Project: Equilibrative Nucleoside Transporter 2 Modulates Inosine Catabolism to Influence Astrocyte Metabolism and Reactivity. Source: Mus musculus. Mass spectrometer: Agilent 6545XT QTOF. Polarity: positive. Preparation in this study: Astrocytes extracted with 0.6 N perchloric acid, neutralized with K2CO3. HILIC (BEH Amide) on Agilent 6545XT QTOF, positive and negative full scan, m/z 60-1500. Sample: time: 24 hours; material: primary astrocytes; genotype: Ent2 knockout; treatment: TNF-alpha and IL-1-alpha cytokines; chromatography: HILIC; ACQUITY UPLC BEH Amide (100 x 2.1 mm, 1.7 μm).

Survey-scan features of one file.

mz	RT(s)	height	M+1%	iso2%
116.071	166	3.8e2	-	-
87.099	166	3.5e2	-	-
123.044	167	1.0e3	-	-
166.134	167	8.1e2	-	-
222.112	167	5.6e2	-	-
95.049	167	5.0e2	-	-
330.194	167	3.8e2	-	-
289.168	167	3.4e2	-	-
83.050	167	3.3e2	-	-
222.196	167	5.6e2	-	-
157.169	167	3.1e2	-	-
150.000	167	2.8e2	-	-
103.955	168	6.4e2	-	-
545.027	168	4.7e2	-	-
140.125	168	4.5e2	-	-
147.043	168	3.9e2	-	-
817.036	168	3.1e2	-	-
153.138	168	6.8e2	-	-
208.180	169	1.1e3	-	-
98.059	169	9.2e2	-	-
335.106	169	5.9e2	-	-
94.064	169	4.6e2	-	-
128.126	169	4.4e2	-	-
261.174	169	3.5e2	-	-
797.050	169	2.2e2	-	-
670.041	169	5.6e2	-	-
169.133	169	4.1e2	-	-
114.092	170	1.2e3	-	-
201.159	170	1.0e3	-	-
420.013	170	9.6e2	-	-
332.955	170	5.0e2	-	-
414.000	170	4.3e2	-	-
180.102	170	4.0e2	-	-
73.084	170	1.0e3	-	-
140.120	170	5.2e2	-	-
288.983	170	3.4e2	-	-
182.082	176	1.0e3	-	-
123.044	176	7.0e2	-	-
294.997	176	4.6e2	-	-
165.054	177	1.0e3	-	-
91.054	177	5.0e2	-	-
342.232	177	4.4e2	-	-
200.094	177	9.5e2	-	-
90.091	177	6.6e2	-	-
316.981	177	5.6e2	-	-
125.025	177	5.3e2	-	-
201.099	178	3.5e2	-	-
228.189	178	1.3e3	-	-
226.091	178	5.9e2	-	-
189.018	178	5.5e2	-	-
545.026	178	3.5e2	-	-
359.123	178	3.1e2	-	-
73.085	179	1.5e3	-	-
104.081	179	8.9e2	-	-
223.976	179	3.7e2	-	-
196.144	179	1.3e3	-	-
156.113	179	7.8e2	-	-
420.013	179	6.7e2	-	-
103.086	179	5.8e2	-	-
101.060	179	2.9e2	-	-
116.107	180	1.3e3	-	-
104.071	180	8.5e2	-	-
262.121	180	3.8e2	-	-
116.126	180	3.6e2	-	-
115.075	180	3.5e2	-	-
109.075	180	3.4e2	-	-
167.107	180	3.3e2	-	-
81.070	180	3.1e2	-	-
795.054	180	6.2e2	-	-
138.066	180	6.0e2	-	-
670.040	180	4.2e2	-	-
157.169	180	4.1e2	-	-
100.075	180	4.1e2	-	-
106.087	180	3.8e2	-	-
114.066	180	3.7e2	-	-
99.044	180	3.1e2	-	-
85.910	181	5.5e2	-	-
168.043	181	4.0e2	-	-
119.089	181	3.8e2	-	-
81.913	181	3.7e2	-	-
160.107	181	3.6e2	-	-
219.044	181	3.4e2	-	-
156.149	181	3.1e2	-	-
186.087	181	1.0e3	-	-
288.983	181	8.5e2	-	-
413.998	181	8.5e2	-	-
648.058	181	6.5e2	-	-
361.189	181	6.2e2	-	-
279.058	181	3.3e2	-	-
184.180	182	3.5e2	-	-
183.059	182	5.5e2	-	-
1018.149	182	3.2e2	-	-
1023.101	183	5.0e2	-	-
96.995	183	3.9e2	-	-
1143.160	183	3.9e2	-	-
174.124	183	3.1e2	-	-
272.160	183	3.0e2	-	-
751.093	183	9.8e2	-	-
876.106	183	9.8e2	-	-
395.024	183	3.6e2	-	-
585.553	183	3.4e2	-	-
878.103	183	2.7e2	-	-
273.014	184	7.1e2	-	-
108.995	184	3.9e2	-	-
539.019	184	5.3e2	-	-
163.973	185	1.4e3	-	-
283.176	185	3.4e2	-	-
129.102	185	7.4e2	-	-
435.982	185	4.2e2	-	-
102.091	186	7.5e2	-	-
310.965	186	4.6e2	-	-
119.089	186	3.1e2	-	-
185.960	186	1.1e3	-	-
123.055	186	9.8e2	-	-
316.982	186	5.6e2	-	-
332.955	186	4.6e2	-	-
228.116	186	3.5e2	-	-
125.025	187	4.1e2	-	-
245.971	187	4.1e2	-	-
121.102	187	3.6e2	-	-
96.080	188	1.3e3	-	-
59.060	188	1.2e3	-	-
101.008	188	8.4e2	-	-
100.076	188	7.4e2	-	-
78.034	188	6.6e2	-	-
93.057	188	5.7e2	-	-
237.196	188	2.7e2	-	-
90.091	188	1.3e3	-	-
83.911	188	1.1e3	-	-
142.142	188	7.8e2	-	-
304.168	188	4.5e2	-	-
99.972	188	4.0e2	-	-
328.223	188	2.8e2	-	-
125.107	189	1.5e3	-	-
75.092	189	7.6e2	-	-
143.018	189	7.4e2	-	-
84.996	189	5.9e2	-	-
202.100	189	9.5e2	-	-
198.086	189	5.8e2	-	-
79.042	189	4.7e2	-	-
105.954	189	4.6e2	-	-
148.097	189	3.9e2	-	-
140.002	189	3.2e2	-	-
110.071	190	1.0e3	-	-
225.206	190	3.9e2	-	-
156.076	190	3.8e2	-	-
122.096	190	2.8e2	-	-
142.035	190	4.8e2	-	-
214.118	190	4.6e2	-	-
229.229	190	2.7e2	-	-
147.077	191	8.2e2	-	-
153.138	191	6.5e2	-	-
157.169	191	5.5e2	-	-
169.086	191	3.7e2	-	-
83.060	191	1.3e3	-	-
158.996	191	7.0e2	-	-
189.086	191	6.1e2	-	-
152.070	191	3.4e2	-	-
156.149	191	3.0e2	-	-
214.038	191	2.8e2	-	-
158.092	192	1.4e3	-	-
123.081	192	9.5e2	-	-
109.076	192	8.1e2	-	-
204.129	192	7.3e2	-	-
101.070	192	5.4e2	-	-
262.981	192	5.1e2	-	-
56.049	192	5.1e2	-	-
229.154	192	4.8e2	-	-
210.196	192	4.3e2	-	-
129.066	192	4.2e2	-	-
136.062	192	3.8e2	-	-
184.180	192	3.6e2	-	-
335.105	192	1.2e3	-	-
160.040	192	4.6e2	-	-
307.249	192	4.3e2	-	-
95.086	192	4.2e2	-	-
126.103	192	4.0e2	-	-
97.076	193	1.6e3	-	-
241.154	193	1.4e3	-	-
86.060	193	1.4e3	-	-
114.066	193	5.4e2	-	-
174.088	193	4.1e2	-	-
149.024	193	3.8e2	-	-
82.065	193	1.5e3	-	-
194.102	193	1.3e3	-	-
103.086	193	5.7e2	-	-
251.981	193	3.1e2	-	-
103.955	194	9.1e2	-	-
187.108	194	8.8e2	-	-
143.154	194	7.6e2	-	-
91.054	194	4.6e2	-	-
109.101	194	3.7e2	-	-
99.081	194	1.1e3	-	-
99.099	194	7.8e2	-	-
222.112	194	6.0e2	-	-
125.071	194	5.7e2	-	-
140.126	194	4.8e2	-	-
223.976	194	4.7e2	-	-
247.003	194	3.3e2	-	-
127.050	195	1.2e3	-	-
